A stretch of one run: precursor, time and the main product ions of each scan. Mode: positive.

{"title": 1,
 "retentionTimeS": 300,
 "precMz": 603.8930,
 "mass_to_charge": [102.0596, 129.0735, 129.1039, 139.0834, 162.0683, 229.1590, 241.1225, 281.1396, 283.1787, 347.1432, 359.1630, 368.1015, 387.1404, 399.3184, 406.1760, 454.3279, 475.8449, 481.3401, 485.3426, 503.1613, 531.1669, 531.9088, 538.3260, 543.1682, 547.3717, 555.1833, 558.8110, 561.2104, 561.2411, 567.3149, 570.3129, 575.4371, 586.2973, 586.3937, 586.4238],
 "ab": [29, 48, 49, 29, 26, 40, 29, 32, 33, 25, 100, 39, 28, 32, 38, 37, 38, 30, 36, 26, 25, 31, 37, 29, 29, 53, 27, 34, 26, 84, 25, 26, 34, 32, 56]}

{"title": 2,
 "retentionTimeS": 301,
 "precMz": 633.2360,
 "mass_to_charge": [270.0872, 310.1493, 322.2648, 333.1760, 344.1082, 355.2284, 355.2389, 363.1442, 365.2322, 389.1286, 393.1951, 409.1822, 409.1985, 427.0419, 438.1896, 477.2275, 485.2631, 494.2216, 508.6004, 509.3187, 525.1931, 529.2147, 534.1577, 552.8355, 553.8565, 573.1920, 589.1954, 589.2424, 590.1960, 593.1514, 616.2429],
 "ab": [71, 80, 46, 35, 38, 39, 41, 61, 49, 39, 48, 100, 62, 59, 36, 35, 44, 65, 65, 46, 93, 36, 46, 34, 45, 64, 45, 36, 40, 36, 56]}

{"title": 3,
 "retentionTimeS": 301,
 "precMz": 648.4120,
 "mass_to_charge": [226.1478, 245.0855, 305.1326, 310.2215, 313.1199, 321.1801, 340.0583, 357.1506, 365.2067, 373.2117, 415.1503, 419.7397, 425.7108, 432.2802, 439.2021, 443.1253, 460.1914, 461.9510, 479.1451, 498.1536, 507.3248, 516.1412, 563.1520, 567.8809, 570.7005, 583.1956, 585.2280, 605.2770, 613.1252, 626.2471, 626.3185, 627.4109, 633.6531, 645.5748],
 "ab": [33, 62, 40, 63, 36, 37, 33, 31, 100, 35, 32, 68, 40, 78, 45, 35, 36, 32, 45, 31, 92, 38, 31, 40, 38, 35, 36, 44, 43, 68, 39, 45, 48, 45]}

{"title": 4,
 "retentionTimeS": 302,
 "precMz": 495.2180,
 "mass_to_charge": [104.1147, 120.0884, 135.0876, 140.0385, 140.1258, 149.0319, 181.0577, 207.0652, 209.1750, 236.0939, 250.1129, 262.1189, 276.2290, 289.1014, 295.1655, 299.1334, 310.6675, 311.0877, 318.1371, 321.1486, 330.1714, 330.1837, 331.1621, 335.1671, 364.1660, 390.1468, 398.3298, 404.1602, 414.1009, 416.2225, 424.2509, 437.2328, 460.1767, 477.2449, 477.3329, 479.2090],
 "ab": [20, 20, 24, 32, 30, 21, 40, 28, 29, 20, 41, 22, 25, 30, 20, 52, 26, 21, 27, 22, 47, 29, 100, 100, 30, 24, 72, 25, 21, 38, 34, 23, 28, 29, 28, 21]}

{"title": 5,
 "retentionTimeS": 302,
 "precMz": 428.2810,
 "mass_to_charge": [69.0772, 93.0677, 114.0877, 114.0929, 123.0861, 131.1144, 149.1301, 149.1405, 152.0670, 163.0991, 167.1439, 196.1421, 209.1688, 226.1899, 227.1723, 227.1840, 238.1787, 239.0884, 242.0904, 254.1146, 257.2123, 265.1368, 267.1623, 269.1667, 270.1785, 277.9907, 279.2065, 287.1906, 291.0852, 291.1190, 296.1711, 329.1891, 341.1679, 383.1414, 385.1845, 392.1382],
 "ab": [13, 15, 100, 53, 13, 17, 15, 20, 17, 15, 21, 13, 16, 16, 56, 50, 27, 12, 12, 12, 16, 14, 19, 18, 13, 15, 27, 17, 12, 20, 12, 19, 14, 17, 22, 21]}

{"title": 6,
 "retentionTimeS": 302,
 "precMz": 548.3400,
 "mass_to_charge": [73.0349, 89.0598, 99.0770, 99.0846, 123.0914, 133.0809, 133.0891, 134.0930, 143.1084, 144.1089, 151.0945, 177.1058, 177.1175, 187.1348, 201.1324, 207.1254, 231.1548, 231.1662, 325.1242, 337.2236, 338.2140, 350.2093, 355.1307, 387.1554, 392.1648, 399.0788, 399.1362, 404.0464, 405.2713, 442.9665, 457.0753, 468.3141, 470.1862, 531.0677, 532.3380, 548.3375],
 "ab": [11, 54, 11, 16, 15, 65, 98, 15, 67, 16, 12, 19, 39, 25, 14, 11, 19, 60, 12, 12, 19, 16, 16, 13, 12, 12, 12, 21, 14, 12, 14, 11, 16, 12, 43, 100]}

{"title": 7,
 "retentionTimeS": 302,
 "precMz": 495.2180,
 "mass_to_charge": [101.0657, 116.0789, 165.0738, 197.0827, 207.0726, 231.1535, 236.0965, 245.1316, 248.1697, 251.1042, 272.1584, 290.0941, 300.1577, 306.1075, 306.2195, 318.1481, 321.1263, 321.1490, 322.1565, 325.1312, 330.1695, 335.1597, 335.1725, 345.6660, 413.7639, 421.1796, 422.1427, 432.1483, 456.7407, 459.2545, 460.2515, 465.8353, 467.2646, 477.2209, 477.2359, 477.2517],
 "ab": [32, 54, 42, 52, 47, 43, 100, 36, 39, 45, 29, 33, 34, 41, 35, 42, 34, 51, 34, 55, 50, 43, 37, 33, 36, 44, 36, 30, 30, 36, 68, 34, 63, 39, 51, 45]}

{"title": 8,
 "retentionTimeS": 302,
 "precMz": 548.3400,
 "mass_to_charge": [83.0877, 89.0594, 90.0657, 99.0840, 114.0876, 131.0728, 133.0347, 133.0851, 134.0888, 134.0975, 143.1040, 143.1189, 151.0515, 151.0982, 184.0722, 187.0616, 187.1426, 196.1727, 205.1430, 207.0788, 221.1373, 223.1232, 231.1588, 239.1058, 257.1693, 265.1016, 281.1490, 312.1984, 337.2352, 344.2657, 350.1337, 386.1738, 460.1389, 470.8223, 530.2363, 548.3325],
 "ab": [15, 64, 11, 17, 13, 14, 15, 100, 13, 14, 22, 13, 11, 10, 12, 14, 10, 11, 10, 18, 13, 21, 32, 10, 19, 15, 10, 19, 12, 19, 12, 10, 10, 11, 14, 46]}

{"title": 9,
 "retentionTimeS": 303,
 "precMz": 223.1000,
 "mass_to_charge": [56.9678, 65.9937, 79.0573, 79.9912, 81.0697, 81.0747, 91.0533, 92.0235, 93.9712, 93.9911, 94.0491, 96.9390, 97.9680, 97.9735, 113.0471, 113.9481, 115.0583, 119.0859, 123.0857, 124.9960, 138.9678, 139.0785, 141.9396, 141.9628, 147.0867, 151.1206, 152.0633, 154.0741, 159.1174, 163.1126, 165.0899, 165.1038, 194.0897, 208.1017, 208.1102, 209.1160],
 "ab": [17, 26, 16, 54, 17, 16, 24, 24, 25, 100, 32, 23, 49, 63, 17, 40, 25, 22, 18, 18, 16, 17, 17, 17, 17, 17, 36, 16, 18, 16, 17, 16, 20, 16, 31, 61]}

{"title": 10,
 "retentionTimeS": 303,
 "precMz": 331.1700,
 "mass_to_charge": [83.0949, 86.0655, 98.0911, 98.0997, 123.0801, 144.0545, 145.1006, 149.0251, 150.0116, 150.0207, 152.0312, 157.0384, 161.0929, 164.0806, 167.0377, 167.0480, 189.1438, 198.0589, 204.9819, 206.1294, 233.1408, 249.1239, 249.1664, 250.1236, 250.1485, 269.1142, 270.0923, 271.1073, 274.1810, 290.1991, 290.2158, 297.0861, 297.1034, 298.1046, 302.0794, 314.2060],
 "ab": [5, 6, 5, 27, 7, 6, 6, 13, 7, 7, 6, 5, 6, 4, 5, 21, 11, 5, 22, 5, 6, 100, 4, 9, 7, 5, 4, 8, 6, 4, 5, 29, 22, 5, 7, 6]}

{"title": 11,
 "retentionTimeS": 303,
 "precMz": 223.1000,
 "mass_to_charge": [67.0550, 79.0552, 83.0869, 91.0554, 93.9891, 97.9682, 97.9754, 99.9639, 100.9284, 103.0605, 107.0695, 108.0865, 110.1060, 116.0614, 124.0742, 129.0653, 130.9636, 132.0776, 136.0747, 140.9886, 141.9550, 146.9998, 149.0249, 151.0537, 152.0522, 163.1133, 164.1115, 165.1013, 166.0623, 168.0896, 177.1413, 180.0779, 194.0948, 205.1125, 208.1107, 209.1195],
 "ab": [22, 24, 14, 21, 83, 57, 29, 14, 16, 17, 19, 32, 17, 15, 14, 32, 17, 17, 23, 20, 13, 14, 54, 13, 29, 26, 14, 36, 19, 17, 16, 14, 24, 18, 63, 100]}

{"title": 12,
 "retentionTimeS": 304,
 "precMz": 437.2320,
 "mass_to_charge": [79.0560, 114.0844, 126.0655, 126.0947, 132.0202, 136.0659, 137.0997, 148.1170, 160.0731, 196.1713, 201.1169, 208.0658, 215.0681, 245.0176, 258.2500, 268.0626, 273.1056, 276.0728, 278.1727, 279.1186, 281.1420, 292.1673, 305.1648, 314.2534, 332.1933, 335.1763, 337.2218, 346.1675, 349.0702, 349.2059, 374.2184, 378.2057, 391.2024, 401.2540, 420.2369, 420.2745],
 "ab": [42, 87, 41, 57, 82, 100, 57, 41, 49, 45, 64, 50, 55, 51, 43, 43, 62, 75, 49, 61, 46, 53, 88, 53, 70, 64, 43, 64, 47, 42, 66, 58, 54, 51, 47, 76]}

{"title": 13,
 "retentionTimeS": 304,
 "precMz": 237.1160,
 "mass_to_charge": [67.0452, 67.0572, 78.0436, 79.0577, 81.0724, 83.0809, 93.0614, 95.0863, 95.0913, 103.0611, 105.0682, 107.0830, 109.0679, 111.0480, 117.0747, 119.0881, 123.0788, 129.0714, 131.0839, 132.0934, 133.0686, 133.1041, 135.0777, 138.0229, 142.0839, 155.0388, 156.0987, 161.1411, 175.0538, 193.0919, 195.1154, 209.1206, 222.1260, 222.1431, 223.0755, 223.1317],
 "ab": [18, 25, 19, 21, 19, 28, 27, 20, 19, 44, 35, 23, 27, 20, 33, 24, 21, 24, 21, 31, 25, 33, 29, 100, 21, 21, 24, 17, 26, 23, 39, 23, 22, 39, 31, 46]}

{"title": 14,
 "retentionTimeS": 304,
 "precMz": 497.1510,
 "mass_to_charge": [85.0321, 122.1035, 158.0622, 164.0145, 184.0764, 188.0756, 189.1666, 210.1605, 215.1082, 242.0725, 256.0501, 264.1114, 267.0806, 268.1599, 276.1269, 277.1874, 278.2309, 316.1503, 325.2639, 325.3026, 333.2633, 345.1158, 368.1371, 403.8108, 415.3071, 416.7280, 438.1631, 449.1091, 455.1845, 461.2807, 461.3161, 462.2444, 462.3047, 472.3458, 484.3762, 489.8827],
 "ab": [52, 42, 39, 71, 99, 52, 47, 48, 47, 78, 61, 44, 69, 51, 52, 53, 48, 42, 86, 41, 100, 81, 53, 47, 54, 46, 54, 52, 52, 52, 58, 63, 41, 41, 71, 60]}

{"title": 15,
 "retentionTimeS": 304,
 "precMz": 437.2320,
 "mass_to_charge": [127.0353, 130.0631, 133.1116, 136.1286, 137.1014, 149.1098, 161.0591, 165.1050, 166.0316, 166.0874, 211.0940, 227.1875, 233.0096, 233.0932, 237.1134, 241.0797, 252.1683, 258.1090, 264.1065, 268.1762, 273.1198, 275.0432, 275.0660, 286.0886, 309.1567, 309.2181, 331.2117, 337.2114, 342.0368, 352.1835, 370.6881, 376.0747, 385.2394, 402.0738, 408.1811, 420.2325],
 "ab": [53, 43, 57, 58, 53, 40, 49, 39, 43, 48, 41, 41, 49, 38, 43, 100, 40, 39, 52, 40, 41, 39, 40, 46, 49, 69, 39, 38, 38, 40, 60, 41, 48, 41, 41, 74]}

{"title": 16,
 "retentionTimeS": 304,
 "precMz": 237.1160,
 "mass_to_charge": [77.0397, 91.0598, 106.0766, 117.0613, 117.0718, 119.0874, 123.0836, 123.0898, 129.0763, 131.0821, 133.1046, 138.0194, 138.0252, 138.0966, 145.0658, 148.9905, 156.0825, 159.1093, 172.0935, 173.8715, 177.1130, 177.1390, 181.0903, 194.1049, 195.1006, 196.1168, 205.0774, 208.1098, 208.1218, 209.1120, 210.1184, 210.1307, 219.2002, 222.1225, 223.0715, 223.1371],
 "ab": [45, 24, 21, 26, 24, 24, 59, 53, 40, 60, 25, 30, 100, 37, 28, 36, 26, 23, 35, 44, 26, 28, 38, 36, 54, 28, 25, 36, 23, 35, 44, 40, 23, 69, 26, 53]}

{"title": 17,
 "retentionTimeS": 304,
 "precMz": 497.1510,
 "mass_to_charge": [84.0453, 114.0941, 117.0548, 145.0568, 147.0768, 149.0237, 160.0771, 160.0832, 208.0707, 214.1516, 218.0740, 252.1993, 265.2296, 268.2095, 268.2194, 276.7277, 288.1645, 298.2083, 323.1497, 325.2664, 326.2784, 347.7678, 364.2206, 368.2537, 375.2145, 378.1783, 421.7977, 432.1707, 439.2201, 453.2490, 461.3167, 463.2679, 466.1453, 479.2486, 480.2447, 480.3007],
 "ab": [31, 100, 30, 36, 31, 38, 30, 48, 54, 27, 29, 30, 26, 30, 26, 37, 26, 26, 73, 27, 30, 33, 61, 72, 27, 27, 45, 26, 34, 29, 36, 30, 54, 36, 46, 63]}

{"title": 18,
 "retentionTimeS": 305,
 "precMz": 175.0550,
 "mass_to_charge": [70.0637, 77.0378, 77.0424, 81.0742, 91.0552, 91.0596, 103.0530, 104.0467, 104.0516, 104.0621, 105.0298, 105.0585, 105.0704, 106.8963, 115.0547, 116.0484, 117.0574, 117.0662, 117.0711, 119.0848, 128.0733, 132.0450, 132.0650, 132.0768, 132.1011, 133.0520, 134.0578, 135.0842, 145.0474, 146.0750, 148.0741, 160.0619, 160.0746, 160.0889, 161.0583, 171.0726],
 "ab": [6, 7, 5, 5, 8, 8, 5, 10, 6, 8, 4, 26, 16, 4, 19, 10, 49, 21, 6, 7, 5, 4, 14, 5, 5, 100, 17, 5, 5, 5, 35, 11, 7, 7, 10, 6]}

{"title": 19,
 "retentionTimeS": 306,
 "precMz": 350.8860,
 "mass_to_charge": [83.0930, 92.0580, 96.0800, 100.1119, 100.1202, 110.0620, 114.0925, 145.0387, 148.1215, 148.1290, 154.1280, 155.1310, 156.1085, 161.0985, 172.1595, 180.1478, 181.0804, 182.1620, 193.1858, 196.1679, 196.1826, 197.0835, 197.1797, 199.1827, 209.1226, 213.1951, 228.1727, 228.1823, 234.1550, 245.0284, 251.0992, 279.1286, 311.1802, 320.1484, 323.2433, 335.2368],
 "ab": [15, 9, 14, 17, 9, 7, 100, 8, 15, 11, 7, 11, 11, 8, 9, 8, 20, 27, 7, 12, 10, 9, 10, 7, 8, 23, 11, 9, 7, 11, 8, 7, 7, 7, 11, 13]}

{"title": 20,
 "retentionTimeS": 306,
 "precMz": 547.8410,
 "mass_to_charge": [70.0648, 72.0881, 145.0589, 174.0543, 219.0665, 220.1012, 258.1148, 278.1383, 323.0406, 338.1480, 347.1272, 372.7467, 384.2522, 399.0674, 401.1734, 402.1771, 404.1257, 453.2981, 484.3565, 504.2679],
 "ab": [55, 96, 73, 59, 48, 59, 100, 59, 51, 55, 63, 75, 66, 68, 61, 96, 48, 49, 76, 55]}

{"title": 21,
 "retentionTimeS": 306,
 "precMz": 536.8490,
 "mass_to_charge": [114.0926, 115.0986, 139.0726, 210.1480, 228.1619, 270.0543, 279.2016, 279.7006, 286.1948, 294.7061, 335.7444, 342.7416, 343.2319, 351.2462, 367.1078, 376.0990, 376.1142, 393.2280, 402.2466, 407.7940, 408.2863, 408.7798, 408.7922, 409.2902, 416.3096, 449.3334, 452.3612, 461.0371, 464.3281, 464.3475, 464.8164, 464.8385, 465.3347, 472.8614, 473.3461, 486.7069],
 "ab": [100, 14, 14, 32, 19, 23, 14, 19, 21, 17, 26, 23, 16, 33, 14, 19, 54, 14, 15, 41, 62, 25, 21, 25, 23, 21, 31, 15, 34, 15, 30, 82, 98, 20, 25, 14]}

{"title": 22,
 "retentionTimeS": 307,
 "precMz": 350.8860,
 "mass_to_charge": [98.0995, 100.1143, 112.1125, 114.0919, 137.0941, 143.0371, 148.1261, 149.0263, 150.0638, 155.1370, 184.1632, 188.0819, 196.1738, 199.1903, 203.1373, 205.1216, 209.1666, 213.1848, 223.1557, 238.1915, 251.1462, 260.7909, 263.1699, 268.2195, 277.1354, 289.1066, 293.1763, 294.1578, 301.0695, 310.1734, 311.1855, 323.2328, 326.2842, 333.2307, 333.2560, 334.2220],
 "ab": [22, 21, 17, 100, 11, 11, 16, 26, 12, 13, 11, 10, 32, 12, 10, 14, 17, 17, 19, 24, 15, 12, 27, 12, 17, 19, 40, 11, 25, 14, 28, 13, 19, 19, 13, 26]}

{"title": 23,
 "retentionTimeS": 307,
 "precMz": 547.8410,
 "mass_to_charge": [116.0687, 120.0831, 120.9888, 146.0617, 175.1320, 190.1634, 205.0641, 218.0901, 229.1663, 235.0921, 249.0008, 274.0919, 296.1630, 300.2522, 324.7498, 332.7721, 336.2240, 347.2158, 356.2260, 367.1348, 380.1593, 417.2092, 422.2985, 449.1519, 470.2771, 483.8346, 488.3413, 494.3112, 504.1722, 510.3634, 531.2650],
 "ab": [50, 97, 61, 100, 52, 55, 56, 50, 74, 67, 59, 53, 58, 74, 79, 50, 55, 89, 74, 50, 58, 82, 61, 68, 73, 61, 74, 61, 56, 62, 58]}

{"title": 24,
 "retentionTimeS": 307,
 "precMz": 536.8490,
 "mass_to_charge": [99.0524, 114.0909, 125.1190, 195.0717, 210.1536, 228.1637, 241.1649, 279.1985, 279.7115, 286.1906, 294.2495, 307.2258, 335.7419, 341.2378, 351.2524, 351.2645, 353.3286, 360.2691, 361.0953, 376.1046, 376.1198, 376.2307, 391.0685, 392.7895, 399.7787, 407.7950, 408.2820, 408.2996, 408.7915, 416.3019, 464.3365, 464.8261, 465.3360, 469.6843, 528.3719],
 "ab": [15, 51, 15, 14, 11, 16, 14, 14, 19, 11, 23, 15, 12, 16, 32, 12, 10, 15, 16, 16, 37, 17, 12, 11, 14, 20, 47, 41, 19, 15, 23, 100, 21, 14, 32]}

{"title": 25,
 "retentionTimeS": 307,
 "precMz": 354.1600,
 "mass_to_charge": [83.0919, 105.0694, 107.0898, 111.0812, 114.0857, 120.0828, 123.0783, 123.0857, 145.1022, 149.0694, 156.1021, 181.0710, 181.0881, 181.1017, 181.1239, 181.1346, 211.0477, 211.0564, 212.0504, 223.1155, 226.0672, 238.1526, 239.0424, 239.0553, 254.1176, 254.8681, 255.0794, 257.0581, 266.1920, 272.1303, 278.1429, 296.0972, 296.1517, 319.1814, 322.2466, 354.1597],
 "ab": [11, 15, 12, 14, 18, 11, 95, 100, 10, 10, 55, 16, 16, 17, 17, 13, 42, 44, 20, 10, 11, 17, 46, 16, 16, 13, 11, 13, 11, 20, 13, 11, 17, 11, 13, 16]}

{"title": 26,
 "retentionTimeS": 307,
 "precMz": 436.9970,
 "mass_to_charge": [114.0966, 123.0807, 124.1138, 137.1416, 159.1688, 162.1029, 184.0765, 184.1415, 189.9979, 192.1238, 195.1559, 207.0648, 207.0976, 223.0950, 223.1464, 233.1275, 240.0970, 257.1099, 262.1873, 267.0880, 276.0638, 289.1509, 291.2116, 295.2008, 332.1570, 355.1484, 358.1247, 375.1804, 378.0826, 379.1244, 379.1930, 395.9681, 396.1778, 415.2479, 419.1964, 420.2260],
 "ab": [62, 51, 42, 35, 52, 39, 48, 34, 33, 36, 100, 42, 31, 35, 32, 36, 56, 94, 31, 31, 34, 85, 39, 35, 33, 48, 40, 36, 33, 44, 55, 37, 35, 34, 44, 41]}

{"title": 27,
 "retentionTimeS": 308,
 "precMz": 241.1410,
 "mass_to_charge": [98.0980, 132.0811, 159.0928, 160.1004],
 "ab": [5, 63, 100, 8]}

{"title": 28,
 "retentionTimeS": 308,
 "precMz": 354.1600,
 "mass_to_charge": [123.0820, 149.0316, 156.1068, 190.0864, 211.0504, 238.1732, 239.0468, 240.0470, 272.1273, 294.1109, 296.1512, 337.2209],
 "ab": [100, 5, 37, 6, 25, 9, 16, 5, 4, 4, 14, 6]}

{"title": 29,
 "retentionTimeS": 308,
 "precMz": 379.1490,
 "mass_to_charge": [79.0616, 80.9995, 93.0720, 105.0374, 114.0918, 126.0913, 136.0668, 144.9989, 148.1228, 149.0244, 160.0756, 162.0826, 178.0809, 180.1377, 183.1190, 202.0725, 203.1562, 204.9834, 210.1431, 219.0970, 219.1079, 220.1060, 228.1894, 235.1018, 239.1065, 261.0709, 281.1660, 286.1798, 288.1800, 291.1657, 317.1694, 317.2143, 338.1691, 361.1639, 361.2087, 379.1439],
 "ab": [40, 35, 30, 35, 39, 40, 41, 33, 50, 95, 63, 37, 34, 41, 34, 69, 33, 50, 36, 43, 100, 35, 34, 37, 33, 33, 32, 43, 31, 38, 67, 37, 59, 70, 37, 42]}

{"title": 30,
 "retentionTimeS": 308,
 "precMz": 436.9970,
 "mass_to_charge": [103.0583, 109.0696, 114.0924, 128.0499, 139.0406, 149.0217, 151.0408, 153.0615, 153.0702, 165.0960, 180.0797, 181.0934, 184.1143, 214.0916, 218.1033, 228.1251, 228.1344, 251.1192, 263.1246, 265.1380, 268.1030, 273.1314, 275.1086, 275.2226, 286.1414, 286.1959, 295.1682, 302.1771, 345.1728, 350.2159, 377.0836, 379.1096, 392.2197, 419.2033, 420.2052, 420.2439],
 "ab": [44, 38, 93, 44, 57, 47, 39, 87, 68, 41, 49, 38, 41, 63, 42, 66, 50, 48, 63, 63, 74, 40, 41, 59, 39, 100, 44, 52, 38, 63, 44, 47, 44, 70, 47, 87]}

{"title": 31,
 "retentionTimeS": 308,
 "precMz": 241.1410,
 "mass_to_charge": [117.0631, 132.0811, 159.0927, 160.0956],
 "ab": [7, 46, 100, 14]}

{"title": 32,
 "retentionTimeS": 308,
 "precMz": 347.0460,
 "mass_to_charge": [114.0902, 120.0826, 134.0967, 140.0718, 145.1142, 148.0630, 149.0239, 149.0340, 155.0888, 159.1219, 163.1224, 171.0060, 175.1298, 182.0944, 183.0838, 185.0566, 194.1232, 207.0585, 207.0718, 220.1859, 224.1387, 237.0556, 248.0661, 264.1649, 265.1456, 268.0784, 270.2228, 271.1351, 289.1353, 298.1153, 300.9988, 307.1452, 307.1580, 316.1195, 323.1527, 331.1263],
 "ab": [20, 11, 15, 10, 15, 12, 100, 21, 11, 9, 12, 30, 10, 13, 14, 19, 9, 20, 42, 14, 11, 11, 9, 13, 27, 11, 10, 10, 10, 14, 15, 22, 50, 10, 12, 12]}

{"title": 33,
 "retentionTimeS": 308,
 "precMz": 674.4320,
 "mass_to_charge": [116.0974, 137.0622, 145.0821, 171.1434, 213.1632, 290.1068, 357.2149, 359.7986, 388.7855, 403.1410, 406.4463, 427.0890, 429.5071, 480.1623, 500.6014, 512.1310, 513.2015, 521.3228, 531.1345, 541.2634, 560.2064, 564.4012, 576.8148, 579.2166, 599.3722, 602.1929, 610.2863, 610.4682, 622.7021, 625.8771, 643.1331, 656.4468, 657.4471],
 "ab": [23, 25, 22, 39, 24, 30, 26, 34, 24, 21, 28, 26, 26, 37, 64, 26, 28, 24, 24, 28, 23, 41, 41, 23, 26, 22, 23, 21, 34, 100, 26, 21, 24]}

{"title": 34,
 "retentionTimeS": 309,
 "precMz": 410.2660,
 "mass_to_charge": [70.0668, 113.0673, 123.0821, 133.0991, 155.1183, 179.0190, 197.0837, 210.1430, 210.1532, 223.1188, 225.0755, 225.0865, 226.1717, 226.1908, 227.0967, 227.1751, 229.0939, 233.1079, 234.1230, 236.1342, 237.0868, 243.1006, 266.2062, 280.1872, 284.2240, 323.1154, 328.1617, 332.1989, 337.0562, 338.7250, 352.1868, 356.2335, 374.2361, 393.2165, 402.2956, 410.2691],
 "ab": [34, 47, 50, 30, 51, 38, 49, 48, 63, 46, 30, 29, 48, 34, 100, 27, 36, 36, 30, 36, 42, 36, 46, 36, 33, 34, 34, 30, 34, 29, 39, 36, 43, 30, 33, 61]}

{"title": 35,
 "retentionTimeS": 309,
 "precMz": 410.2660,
 "mass_to_charge": [100.1127, 113.1073, 114.1071, 132.1054, 133.0708, 135.0796, 139.0781, 139.0858, 145.0663, 160.0843, 182.1627, 196.1643, 199.0905, 204.0804, 209.1704, 210.1562, 222.1473, 227.1897, 228.1690, 230.0940, 234.1752, 236.1300, 236.9835, 253.0922, 266.2041, 274.2059, 275.1528, 275.1696, 279.1685, 281.1685, 322.1725, 349.1842, 351.0851, 392.2669, 393.2253, 393.2461],
 "ab": [43, 39, 47, 47, 45, 37, 44, 49, 36, 100, 63, 41, 60, 73, 58, 52, 44, 85, 36, 50, 42, 42, 54, 45, 38, 46, 39, 36, 80, 36, 53, 56, 39, 62, 53, 50]}

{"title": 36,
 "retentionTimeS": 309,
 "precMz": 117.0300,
 "mass_to_charge": [77.0400, 89.0397, 90.0371, 90.0459, 90.0531, 91.0542, 91.0597, 115.0524, 115.0609],
 "ab": [22, 100, 7, 24, 19, 18, 5, 18, 7]}

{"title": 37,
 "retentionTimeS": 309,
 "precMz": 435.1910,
 "mass_to_charge": [83.0879, 99.0818, 114.0917, 116.0750, 120.0841, 124.1212, 149.0205, 160.0795, 175.0488, 181.0499, 189.0921, 196.1373, 207.0567, 207.0681, 212.1764, 237.0610, 249.1465, 254.1274, 260.0963, 261.1183, 265.1129, 290.1153, 297.1862, 304.1980, 306.1496, 307.1519, 336.0974, 377.1657, 377.2029, 392.2512, 406.2059, 406.7405, 417.1869, 417.2305, 417.2532],
 "ab": [30, 38, 67, 34, 28, 37, 71, 53, 34, 29, 37, 38, 43, 100, 31, 32, 30, 33, 29, 46, 55, 45, 40, 28, 59, 31, 28, 33, 56, 44, 37, 35, 76, 43, 40]}

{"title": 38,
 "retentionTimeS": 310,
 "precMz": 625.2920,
 "mass_to_charge": [104.1121, 130.0864, 151.0451, 160.0734, 166.0790, 256.1997, 258.0232, 269.0753, 272.1018, 288.1178, 291.0566, 368.1052, 383.0851, 385.0196, 397.2976, 398.1375, 411.3167, 414.1404, 429.2356, 485.1815, 487.1641, 497.2429, 531.6503, 540.3710, 567.2958, 589.9160, 590.8651, 603.4323, 603.8809, 608.3449, 608.3688, 608.4834, 617.9484],
 "ab": [61, 34, 99, 43, 64, 34, 55, 36, 65, 41, 41, 35, 42, 38, 35, 64, 42, 38, 47, 73, 41, 34, 100, 43, 51, 35, 36, 38, 39, 40, 50, 85, 43]}

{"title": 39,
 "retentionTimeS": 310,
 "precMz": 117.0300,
 "mass_to_charge": [51.0228, 58.0651, 77.0414, 79.0376, 89.0384, 90.0397, 90.0475, 91.0567, 103.0536, 115.0513],
 "ab": [4, 7, 58, 5, 100, 5, 39, 27, 5, 18]}

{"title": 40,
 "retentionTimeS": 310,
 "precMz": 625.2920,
 "mass_to_charge": [142.0641, 160.0771, 172.1330, 243.1340, 269.1245, 273.9849, 287.1016, 318.0369, 331.1413, 350.7255, 353.1111, 354.1097, 356.1818, 356.2099, 379.6941, 389.1019, 393.1473, 399.3267, 420.7960, 433.1470, 463.1862, 483.2786, 496.3242, 497.4028, 509.2779, 553.0146, 569.2917, 582.1514, 582.1899, 585.6199, 603.2521, 603.3903, 608.2991, 617.4543, 625.2980],
 "ab": [3, 3, 3, 2, 3, 7, 2, 3, 2, 2, 4, 3, 2, 3, 2, 2, 3, 3, 3, 3, 3, 2, 3, 3, 2, 2, 3, 3, 2, 3, 2, 2, 2, 3, 100]}

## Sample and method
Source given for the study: cover crops
Preparation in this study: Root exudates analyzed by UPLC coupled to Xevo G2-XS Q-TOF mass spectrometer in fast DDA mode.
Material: root exudate
Dataset: CoverCrop RootExudates LCMS/MS DDA
Keywords: cover crops
Repository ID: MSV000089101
